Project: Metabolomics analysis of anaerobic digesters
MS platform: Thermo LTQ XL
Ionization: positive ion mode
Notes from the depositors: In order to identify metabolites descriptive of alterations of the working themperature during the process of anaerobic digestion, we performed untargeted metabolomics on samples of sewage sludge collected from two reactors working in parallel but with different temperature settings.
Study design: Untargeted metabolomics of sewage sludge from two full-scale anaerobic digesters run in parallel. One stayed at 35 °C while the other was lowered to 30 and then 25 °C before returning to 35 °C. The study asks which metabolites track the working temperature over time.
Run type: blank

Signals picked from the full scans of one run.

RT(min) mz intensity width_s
15.52 415.956 8.6e3 13
15.52 320.523 8.4e3 9
15.54 435.250 3.1e4 16
15.54 200.042 2.5e4 10
15.54 268.097 2.0e4 10
15.54 242.087 1.3e4 5
15.54 568.331 1.3e4 37
15.54 199.001 1.2e4 28
15.54 251.043 7.3e3 7
15.55 98.974 3.2e4 6
15.55 118.086 2.6e4 6
15.55 507.329 9.5e3 13
15.55 114.091 9.1e3 8
15.55 158.003 7.8e3 9
15.57 286.483 9.6e3 7
15.58 98.975 3.1e4 4
15.58 231.945 1.0e4 5
15.58 257.977 7.1e3 4
15.60 258.971 8.4e3 8
15.61 268.103 1.3e4 20
15.61 200.063 9.1e3 12
15.61 83.060 8.0e3 9
15.61 105.042 7.2e3 12
15.61 131.081 5.6e3 4
15.63 155.154 1.1e4 18
15.63 355.945 9.9e3 14
15.63 200.006 8.7e3 11
15.63 157.976 5.7e3 8
15.64 200.032 1.6e4 16
15.64 301.984 1.2e4 26
15.64 503.377 9.8e3 9
15.64 59.047 6.3e3 8
15.66 146.095 1.7e4 5
15.66 193.143 8.4e3 12
15.67 146.093 1.9e4 15
15.69 164.107 9.6e4 8
15.69 200.019 6.0e4 6
15.69 200.027 5.7e4 26
15.69 256.952 1.7e4 22
15.69 286.107 1.6e4 6
